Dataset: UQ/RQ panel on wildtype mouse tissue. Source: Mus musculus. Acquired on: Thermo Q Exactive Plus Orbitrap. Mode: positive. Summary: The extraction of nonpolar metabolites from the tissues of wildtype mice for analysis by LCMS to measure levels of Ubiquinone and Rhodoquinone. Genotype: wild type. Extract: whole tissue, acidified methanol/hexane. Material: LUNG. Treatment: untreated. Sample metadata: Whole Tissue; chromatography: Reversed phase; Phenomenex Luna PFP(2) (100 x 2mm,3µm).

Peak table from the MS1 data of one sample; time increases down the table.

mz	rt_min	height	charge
685.394	0.03	2.0e4	-
731.589	0.04	2.3e4	-
772.577	0.11	2.8e4	-
789.615	0.11	2.1e4	-
762.545	0.14	2.7e4	-
772.577	0.15	2.8e4	-
789.617	0.17	2.1e4	-
810.589	0.21	2.3e4	-
708.529	0.23	3.3e4	-
789.617	0.23	2.1e4	-
772.577	0.24	3.2e4	-
817.473	0.24	3.3e4	-
625.394	0.24	2.7e4	-
669.421	0.24	2.3e4	-
832.609	0.27	2.1e4	-
810.608	0.28	2.2e4	-
708.523	0.28	3.6e4	-
762.546	0.28	3.0e4	-
789.617	0.28	2.0e4	-
762.527	0.30	2.9e4	-
858.519	0.30	2.1e4	-
822.615	0.30	2.1e4	-
759.559	0.31	3.6e4	-
762.545	0.32	2.7e4	-
810.589	0.33	2.1e4	-
772.596	0.34	3.2e4	-
708.536	0.36	2.8e4	-
709.515	0.37	2.5e4	-
759.578	0.37	4.4e4	-
762.529	0.37	2.4e4	-
652.248	0.38	4.8e4	2
810.610	0.38	2.9e4	-
725.792	0.38	2.3e4	-
703.773	0.38	3.2e4	-
753.572	0.38	3.0e4	-
703.945	0.38	2.4e4	-
667.427	0.38	2.3e4	-
645.409	0.38	2.2e4	-
711.280	0.38	2.1e4	-
674.421	0.38	5.2e4	2
681.592	0.38	3.7e4	3
615.724	0.38	3.6e4	-
608.388	0.38	3.4e4	-
667.420	0.38	3.1e4	-
711.118	0.38	2.7e4	3
644.909	0.38	4.7e4	3
637.406	0.38	4.0e4	3
743.869	0.38	3.5e4	-
688.934	0.38	3.3e4	3
718.432	0.38	2.8e4	-
709.044	0.38	2.7e4	-
761.879	0.38	2.6e4	-
659.418	0.38	2.4e4	3
752.676	0.38	2.3e4	-
622.729	0.38	2.0e4	3
666.921	0.39	5.2e4	3
674.260	0.39	4.9e4	3
630.236	0.39	4.4e4	-
735.064	0.39	4.1e4	1
659.587	0.39	4.0e4	3
696.272	0.39	3.2e4	2
752.871	0.39	3.0e4	-
717.852	0.39	3.0e4	-
673.825	0.39	2.9e4	-
666.752	0.39	2.8e4	1
734.859	0.39	2.3e4	1
787.893	0.39	2.0e4	-
699.842	0.39	4.7e4	-
691.236	0.39	4.5e4	-
700.039	0.39	3.9e4	-
622.898	0.39	3.4e4	3
779.289	0.39	2.8e4	-
682.632	0.39	2.8e4	-
647.209	0.39	2.8e4	-
708.444	0.39	2.6e4	-
718.279	0.39	2.1e4	-
660.405	0.39	2.1e4	-
761.469	0.39	2.0e4	-
726.256	0.39	4.4e4	-
681.765	0.39	4.1e4	-
637.571	0.39	4.1e4	3
630.562	0.39	3.7e4	-
664.621	0.39	3.6e4	-
717.649	0.39	3.4e4	-
655.817	0.39	3.2e4	-
744.068	0.39	3.2e4	-
622.894	0.39	3.2e4	3
726.451	0.39	3.0e4	-
652.081	0.39	2.8e4	2
608.222	0.39	2.8e4	3
726.660	0.39	2.5e4	-
665.016	0.39	2.4e4	-
644.743	0.39	2.4e4	3
743.667	0.39	2.3e4	-
744.269	0.39	2.3e4	-
710.948	0.39	2.0e4	2
708.644	0.39	4.2e4	-
638.401	0.39	4.2e4	1
717.442	0.39	4.0e4	1
691.432	0.39	4.0e4	-
656.014	0.39	3.7e4	-
673.230	0.39	2.6e4	-
699.643	0.39	2.4e4	-
696.609	0.39	2.4e4	-
682.426	0.40	5.0e4	1
682.233	0.40	4.2e4	-
673.424	0.40	4.2e4	-
735.263	0.40	4.1e4	-
664.822	0.40	3.3e4	-
690.840	0.40	3.3e4	-
615.561	0.40	2.9e4	3
700.242	0.40	2.7e4	-
726.056	0.40	2.4e4	-
637.903	0.40	2.4e4	-
709.246	0.40	2.0e4	-
673.625	0.40	4.4e4	-
611.787	0.40	2.1e4	-
708.847	0.40	4.5e4	-
638.207	0.40	2.5e4	-
717.256	0.40	2.4e4	-
682.031	0.40	2.2e4	1
647.008	0.40	3.2e4	-
629.533	0.41	2.2e4	-
703.554	0.42	3.0e4	-
760.461	0.43	2.7e4	-
682.231	0.44	2.4e4	-
694.925	0.44	4.7e4	-
716.938	0.44	3.9e4	-
650.899	0.44	5.2e4	-
628.886	0.44	4.8e4	2
738.439	0.44	3.8e4	-
738.951	0.44	2.9e4	-
760.962	0.44	2.3e4	-
636.397	0.44	2.1e4	-
629.392	0.45	3.0e4	-
703.563	0.45	4.1e4	-
717.430	0.45	2.6e4	1
652.245	0.45	2.0e4	-
665.435	0.45	2.5e4	-
687.429	0.45	2.2e4	-
601.524	0.46	2.7e4	-
889.579	0.46	2.0e4	-
625.392	0.46	4.5e4	1
669.419	0.46	3.9e4	1
620.448	0.46	3.4e4	-
713.446	0.46	3.2e4	-
680.492	0.46	5.3e4	-
708.525	0.46	5.1e4	-
629.544	0.47	3.8e4	-
859.531	0.47	2.4e4	-
743.549	0.47	3.7e4	-
839.556	0.47	3.1e4	-
692.523	0.47	2.3e4	-
625.507	0.47	2.0e4	-
835.623	0.47	2.7e4	-
745.552	0.47	2.2e4	-
928.770	0.47	2.1e4	1
719.543	0.47	2.0e4	-
744.559	0.48	5.4e4	-
767.555	0.48	5.2e4	-
815.700	0.48	3.5e4	-
761.579	0.48	3.4e4	-
764.530	0.48	3.4e4	1
787.597	0.48	2.9e4	-
906.612	0.48	2.7e4	-
652.541	0.48	2.5e4	-
802.573	0.48	2.2e4	1
770.583	0.48	5.0e4	1
832.600	0.48	4.6e4	1
822.612	0.48	4.5e4	1
729.558	0.48	4.3e4	-
773.434	0.48	4.0e4	-
828.547	0.48	3.7e4	1
773.583	0.48	3.1e4	-
720.556	0.48	3.0e4	1
840.567	0.48	2.6e4	-
607.374	0.48	2.4e4	-
701.409	0.48	2.2e4	-
814.536	0.48	5.2e4	1
735.568	0.48	4.2e4	-
695.424	0.48	2.4e4	-
634.456	0.48	2.2e4	1
722.509	0.48	2.1e4	1
678.484	0.48	2.0e4	-
648.379	0.48	5.0e4	1
692.407	0.48	4.5e4	1
740.468	0.48	4.3e4	-
736.434	0.48	3.4e4	-
621.385	0.48	2.9e4	-
604.354	0.49	5.1e4	1
907.419	0.49	4.0e4	-
795.571	0.49	3.0e4	-
889.574	0.49	2.4e4	-
708.546	0.52	2.2e4	-
788.638	0.53	4.2e4	-
772.598	0.53	3.0e4	-
708.518	0.62	3.8e4	-
744.558	0.63	2.3e4	-
772.579	0.63	2.4e4	-
605.407	0.63	2.4e4	2
762.527	0.63	2.6e4	-
756.563	0.63	2.2e4	-
774.544	0.64	4.4e4	-
766.552	0.64	4.1e4	1
810.608	0.64	2.2e4	-
749.530	0.66	4.0e4	-
700.530	0.67	3.7e4	-
708.521	0.67	3.5e4	-
716.534	0.67	2.6e4	-
788.638	0.67	4.3e4	-
762.546	0.67	2.6e4	1
742.542	0.68	3.1e4	-
755.561	0.68	2.5e4	-
772.579	0.68	2.5e4	-
775.549	0.68	2.2e4	-
770.574	0.69	2.5e4	-
735.569	0.69	2.5e4	-
602.277	0.69	4.1e4	-
818.595	0.71	2.0e4	-
840.565	0.71	2.0e4	1
858.522	0.71	3.2e4	-
802.573	0.71	2.3e4	1
828.554	0.71	2.1e4	-
772.533	0.72	3.2e4	-
859.531	0.73	2.0e4	1
833.442	0.74	3.2e4	-
772.511	0.74	3.1e4	-
770.519	0.74	3.1e4	-
817.472	0.75	4.9e4	-
870.706	0.75	4.9e4	-
620.439	0.75	4.4e4	-
708.509	0.75	3.4e4	1
815.542	0.75	2.0e4	-
770.506	0.76	3.3e4	-
925.517	0.76	2.2e4	1
788.639	0.76	4.0e4	-
906.612	0.78	2.2e4	-
772.577	0.79	2.3e4	-
756.566	0.79	2.3e4	-
810.610	0.80	2.2e4	-
788.638	0.80	4.4e4	-
708.530	0.81	2.2e4	-
928.621	0.82	3.7e4	1
753.562	0.86	4.0e4	-
772.597	0.87	2.7e4	-
688.581	0.88	2.5e4	-
789.618	0.88	2.1e4	-
772.582	0.89	2.8e4	-
729.419	0.91	5.0e4	1
773.479	0.92	3.7e4	-
762.545	0.92	2.8e4	-
713.447	0.92	2.1e4	1
810.608	0.93	2.4e4	-
601.524	0.93	2.4e4	1
797.591	0.93	3.2e4	-
722.474	0.94	2.7e4	1
678.446	0.96	2.8e4	1
788.639	0.96	4.7e4	-
625.394	0.97	2.5e4	1
774.549	0.97	3.5e4	1
810.602	0.97	3.3e4	-
634.419	0.99	2.4e4	-
708.514	0.99	5.4e4	1
729.419	0.99	3.7e4	-
688.520	1.00	3.0e4	1
889.574	1.00	2.0e4	-
767.565	1.00	2.3e4	-
805.592	1.01	3.8e4	-
641.367	1.01	4.9e4	-
701.409	1.01	2.0e4	1
722.505	1.02	2.5e4	-
684.204	1.02	2.0e4	-
644.496	1.03	3.7e4	-
810.586	1.03	2.9e4	-
772.593	1.04	3.3e4	-
810.589	1.07	2.5e4	-
755.555	1.07	2.8e4	-
738.544	1.07	2.5e4	-
634.455	1.07	2.1e4	-
651.535	1.08	3.9e4	-
888.570	1.08	4.1e4	-
600.467	1.10	2.9e4	-
652.538	1.10	2.0e4	-
604.537	1.10	2.6e4	-
601.527	1.12	2.6e4	-
727.549	1.13	2.9e4	-
774.547	1.13	3.1e4	-
703.559	1.14	3.4e4	-
910.548	1.14	2.0e4	-
818.595	1.14	2.6e4	-
858.519	1.15	2.0e4	-
756.570	1.15	2.9e4	-
906.612	1.15	2.3e4	-
810.587	1.15	2.2e4	-
810.610	1.15	3.1e4	-
815.698	1.15	2.2e4	-
708.524	1.15	2.1e4	-
658.511	1.17	3.4e4	1
810.608	1.18	2.4e4	-
614.485	1.21	4.5e4	1
703.562	1.24	2.1e4	-
703.559	1.27	2.4e4	-
762.546	1.31	2.1e4	-
625.393	1.31	5.0e4	-
669.419	1.31	4.9e4	-
713.446	1.31	4.3e4	-
709.515	1.32	2.2e4	-
762.591	1.32	2.0e4	-
774.551	1.35	2.3e4	-
703.554	1.35	2.5e4	-
810.588	1.35	2.2e4	-
601.523	1.36	2.4e4	-
755.554	1.37	2.8e4	-
810.609	1.37	2.8e4	-
767.569	1.37	2.4e4	-
716.549	1.38	3.4e4	1
773.444	1.38	3.1e4	-
858.518	1.38	2.3e4	-
817.462	1.38	2.3e4	-
762.544	1.38	2.2e4	-
773.444	1.41	3.4e4	-
642.370	1.41	2.5e4	1
774.547	1.41	2.3e4	-
810.608	1.42	2.9e4	-
672.527	1.42	3.1e4	1
762.593	1.44	2.0e4	-
802.572	1.44	2.1e4	-
774.550	1.44	2.3e4	-
756.584	1.46	2.4e4	-
811.684	1.46	2.0e4	-
708.530	1.47	2.0e4	-
810.607	1.50	2.4e4	-
708.519	1.50	2.1e4	-
788.543	1.52	2.1e4	-
810.586	1.52	2.5e4	-
774.564	1.56	2.1e4	-
811.684	1.57	2.4e4	-
788.542	1.57	2.4e4	-
708.513	1.57	4.8e4	1
771.566	1.57	2.1e4	-
767.571	1.58	2.0e4	-
601.524	1.59	2.4e4	-
810.609	1.60	2.9e4	-
811.684	1.60	2.4e4	-
810.588	1.61	2.5e4	-
810.608	1.63	2.9e4	-
767.576	1.63	2.1e4	-
729.420	1.65	4.9e4	-
773.447	1.65	3.8e4	-
817.472	1.65	2.7e4	-
767.571	1.66	2.1e4	-
703.556	1.66	2.1e4	-
788.541	1.67	2.7e4	-
762.594	1.67	2.5e4	-
810.609	1.67	2.6e4	-
810.586	1.74	2.2e4	-
642.516	1.76	2.3e4	-
708.519	1.76	2.6e4	-
788.541	1.85	2.7e4	-
703.554	1.86	2.2e4	-
708.513	1.87	5.4e4	1
810.609	1.87	2.6e4	-
748.529	1.90	3.3e4	-
773.447	1.90	2.1e4	-
685.391	1.90	3.8e4	1
703.555	1.91	2.3e4	-
601.524	1.95	2.7e4	-
797.591	1.95	2.0e4	-
889.572	1.96	2.0e4	-
729.418	1.96	2.9e4	-
810.608	1.99	2.9e4	-
840.565	2.00	2.2e4	-
818.592	2.01	2.3e4	-
748.536	2.08	2.7e4	-
708.523	2.09	2.1e4	-
785.575	2.10	2.1e4	-
748.537	2.15	2.1e4	-
818.595	2.16	2.2e4	-
665.462	2.16	4.5e4	1
681.486	2.16	2.1e4	1
729.419	2.17	4.8e4	1
708.511	2.17	4.6e4	-
773.446	2.17	3.5e4	-
817.463	2.17	2.7e4	-
625.394	2.17	2.2e4	1
798.549	2.17	2.0e4	-
686.393	2.17	2.4e4	1
798.536	2.17	2.2e4	-
748.529	2.17	2.6e4	-
767.573	2.18	2.5e4	-
785.576	2.19	2.3e4	-
810.608	2.19	2.9e4	-
840.565	2.20	2.5e4	-
774.551	2.22	2.2e4	-
785.575	2.23	2.3e4	-
798.538	2.24	2.2e4	-
785.589	2.27	2.4e4	-
810.608	2.27	3.3e4	-
798.536	2.28	2.1e4	-
748.539	2.30	2.3e4	-
